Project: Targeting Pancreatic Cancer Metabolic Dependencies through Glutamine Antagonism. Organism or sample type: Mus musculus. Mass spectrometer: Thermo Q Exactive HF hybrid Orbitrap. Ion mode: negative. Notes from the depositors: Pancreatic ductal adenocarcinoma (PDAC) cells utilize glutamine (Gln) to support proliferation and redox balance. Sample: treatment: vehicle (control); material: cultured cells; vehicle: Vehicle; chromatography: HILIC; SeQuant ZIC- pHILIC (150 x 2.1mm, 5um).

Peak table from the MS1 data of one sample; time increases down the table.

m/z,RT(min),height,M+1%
632.7895,24.79,1.2e6,17
335.0071,24.79,1.1e6,-
122.9911,24.79,1.1e6,-
526.8262,24.79,9.5e5,-
145.9823,24.79,8.6e5,-
294.9955,24.79,8.4e5,-
269.0042,24.79,7.6e5,-
188.9857,24.79,7.2e5,-
685.7710,24.79,6.9e5,13
652.7867,24.79,4.4e5,-
101.0026,24.79,2.9e5,-
633.2916,24.79,2.5e5,81
78.0488,24.79,2.4e5,-
454.3504,24.79,2.2e5,63
121.9614,24.79,2.0e5,-
162.9589,24.83,1.4e8,1
228.9312,24.83,1.2e8,2
334.8956,24.83,7.3e7,2
294.9030,24.83,5.0e7,2
268.9239,24.83,4.5e7,1
122.9662,24.83,4.4e7,-
188.9383,24.83,3.6e7,1
367.8813,24.83,2.8e7,3
347.8851,24.83,2.7e7,2
140.9769,24.83,8.0e6,-
559.8119,24.83,2.1e6,9
368.3826,24.83,1.5e6,49
348.3862,24.83,1.5e6,44
718.7577,24.83,1.0e6,11
121.9403,24.83,5.3e5,-
78.0155,24.83,5.1e5,-
738.7543,24.83,4.4e5,-
121.9193,24.83,4.3e5,-
484.8491,24.83,3.4e5,-
420.8627,24.83,3.1e5,-
560.3133,24.83,2.5e5,73
692.7802,24.83,2.1e5,-
78.0499,24.83,1.9e5,-
100.9843,24.86,1.1e7,-
612.7946,24.86,8.6e6,5
546.8232,24.86,5.5e6,5
228.8673,24.86,1.9e6,-
228.9928,24.86,1.9e6,-
824.7212,24.86,1.5e6,9
579.8079,24.86,1.2e6,13
144.9741,24.86,1.0e6,-
78.0274,24.86,4.6e5,-
78.0390,24.86,4.1e5,-
78.0159,24.86,3.7e5,-
246.9415,24.86,3.5e5,-
487.6708,24.86,3.3e5,-
613.2963,24.86,2.9e5,-
242.9441,24.86,2.6e5,-
771.7402,24.86,2.5e5,-
121.9238,24.86,2.3e5,-
121.9121,24.86,2.1e5,-
121.8905,24.86,2.1e5,-
78.0045,24.86,2.0e5,-
166.9562,24.88,5.6e6,1
162.9207,24.88,2.9e6,-
80.0105,24.88,2.1e6,-
96.9870,24.88,2.0e6,-
334.7831,24.88,9.6e5,-
335.0051,24.88,9.4e5,-
400.7198,24.88,9.2e5,-
401.0103,24.88,9.0e5,-
294.8100,24.88,7.3e5,-
294.9936,24.88,7.2e5,-
269.0028,24.88,6.8e5,-
268.8429,24.88,6.6e5,-
121.9172,24.88,5.5e5,-
121.8950,24.88,5.3e5,-
121.9391,24.88,4.9e5,-
272.9208,24.88,4.5e5,-
507.8337,24.88,4.4e5,-
347.7660,24.88,3.3e5,-
367.7511,24.88,3.1e5,-
78.0279,24.88,3.0e5,-
440.6897,24.88,2.8e5,-
100.9657,24.88,2.7e5,-
78.0385,24.88,2.6e5,-
140.9462,24.88,2.0e5,-
184.9670,24.92,1.6e6,-
122.9412,24.92,1.0e6,-
188.8907,24.92,6.6e5,-
121.9159,24.92,4.7e5,-
78.0376,24.92,3.6e5,-
121.8937,24.92,3.5e5,-
228.9927,24.94,1.5e6,-
121.8954,24.94,4.3e5,-
123.9694,24.94,2.2e5,-
162.9964,24.99,2.2e6,-
122.9906,24.99,9.3e5,-
188.9848,24.99,6.0e5,-
121.9396,24.99,3.2e5,-
78.0162,24.99,2.7e5,-
121.9188,25.01,4.2e5,-
78.0393,25.01,3.0e5,-
78.0283,25.01,2.6e5,-
162.9975,25.03,1.7e6,-
162.9222,25.03,1.6e6,-
335.0090,25.03,4.5e5,-
121.8962,25.09,2.0e5,-
122.9912,25.11,6.3e5,-
154.9464,25.58,3.1e5,-
172.9571,25.65,7.9e5,-
416.8412,25.65,2.1e5,5
310.8772,25.67,2.0e5,2
244.9054,25.70,3.4e5,-
204.9127,25.76,3.3e5,1
260.8793,25.79,2.5e5,-
276.8532,25.91,2.4e5,-
220.8868,25.93,5.9e5,1
138.9404,25.93,3.0e5,-
116.9584,26.02,3.0e6,0
95.9845,26.02,1.3e6,1
160.9485,26.02,7.8e5,-
72.9686,26.05,1.4e6,-
236.8608,26.05,8.4e5,-
154.9145,26.05,3.8e5,-
260.8794,26.39,2.2e5,-
204.9127,26.50,2.9e5,-
244.9054,26.57,2.5e5,-
